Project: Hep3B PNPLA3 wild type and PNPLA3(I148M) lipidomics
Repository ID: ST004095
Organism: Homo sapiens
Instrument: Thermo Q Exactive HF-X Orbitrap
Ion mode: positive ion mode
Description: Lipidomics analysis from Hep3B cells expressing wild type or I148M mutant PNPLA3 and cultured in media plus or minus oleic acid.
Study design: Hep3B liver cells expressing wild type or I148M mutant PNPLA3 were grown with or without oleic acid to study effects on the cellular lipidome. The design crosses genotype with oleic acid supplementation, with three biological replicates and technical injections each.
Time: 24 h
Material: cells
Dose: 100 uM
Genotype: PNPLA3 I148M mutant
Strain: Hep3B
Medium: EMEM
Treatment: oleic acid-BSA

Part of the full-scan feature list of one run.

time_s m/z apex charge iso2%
528 736.4900 5.5e5 1 -
531 674.6192 8.1e5 - -
532 657.5925 5.1e6 1 13
533 637.6238 1.3e6 - -
536 859.4817 9.9e5 1 19
536 712.5264 8.1e5 1 -
536 800.5192 5.9e5 1 -
536 824.5787 5.8e5 1 -
537 843.5135 6.3e6 1 16
537 900.5586 4.2e6 1 18
537 623.5025 3.1e6 1 11
537 803.5206 2.1e6 1 12
537 702.5054 1.6e6 1 -
537 878.5690 1.1e6 1 14
537 883.5324 1.1e6 1 19
537 905.5145 6.9e5 1 -
537 1659.0830 6.6e5 1 48
537 713.4980 6.5e5 1 -
537 649.5185 6.4e5 1 -
537 1496.0679 6.0e5 1 47
537 638.6272 5.8e5 - -
537 726.5063 5.4e5 1 -
537 697.5248 6.8e6 1 11
537 750.5631 1.4e6 1 -
537 865.4954 9.3e5 1 14
537 722.5326 5.5e5 - -
539 848.5792 5.6e5 1 24
539 675.5957 5.5e5 - -
540 290.2688 6.0e5 - -
545 271.1513 7.7e5 - -
545 772.5485 7.5e5 1 -
545 747.6731 6.3e5 - -
546 639.5822 1.1e6 1 -
547 679.5751 1.2e6 1 -
548 657.5924 4.2e6 1 -
550 674.6198 6.9e5 - -
550 864.5739 5.7e5 1 -
551 690.5047 5.0e5 - -
552 798.5655 1.4e6 1 -
552 700.4882 1.1e6 - -
552 637.6242 1.0e6 - -
553 764.5435 2.2e6 1 -
553 311.2577 1.5e6 1 -
553 747.5167 9.6e5 1 -
553 739.5144 6.6e5 1 23
553 707.0214 6.3e5 - -
553 696.1593 6.1e5 - -
553 769.4986 4.9e5 1 -
554 728.5219 3.3e6 1 -
554 390.7697 5.7e5 2 -
554 801.5977 4.8e5 - -
555 814.5586 2.7e6 1 -
555 683.6083 2.3e6 1 -
555 736.4908 1.9e6 1 14
555 361.2733 1.1e6 1 -
555 797.5317 8.7e5 - -
555 819.5136 5.2e5 1 -
556 638.6280 4.7e5 1 -
558 659.5125 9.4e5 1 -
560 854.5689 3.8e6 1 20
560 766.5375 1.9e6 1 -
560 1010.6622 1.0e6 1 22
562 840.5739 1.7e6 1 18
562 387.2889 8.3e5 1 -
562 663.6395 5.6e5 - -
562 739.5711 6.3e5 - -
565 773.5315 1.7e6 1 13
565 900.5597 1.4e6 1 -
565 623.5030 1.0e6 1 -
565 795.5139 8.6e5 1 -
566 762.5064 5.6e6 1 15
566 790.5578 5.2e6 1 -
566 337.2734 2.8e6 1 -
566 826.5350 1.3e6 1 16
568 793.5579 1.2e6 - -
568 874.5567 1.2e6 1 -
568 816.5744 6.8e5 1 26
569 726.5043 3.9e6 1 -
569 727.5744 2.6e6 1 12
569 749.5542 4.7e5 - -
570 716.5210 1.1e6 1 -
570 880.5849 6.4e5 1 -
571 776.5187 7.9e5 1 -
573 926.5748 4.6e6 1 20
573 649.5185 2.9e6 1 11
573 909.5479 1.3e6 1 20
573 931.5290 8.5e5 1 19
574 608.4642 5.7e5 - -
575 677.5588 3.5e6 1 -
576 566.4184 5.9e5 - -
576 725.6065 5.4e5 - -
577 808.5119 2.8e6 1 16
577 712.4910 1.3e6 1 -
577 748.5481 8.1e5 - -
578 802.5962 6.8e5 1 -
579 801.5958 5.8e5 - -
580 830.5690 5.8e6 1 19
580 352.2454 6.4e5 1 -
580 734.5695 5.5e5 - -
582 925.2688 7.5e5 1 -
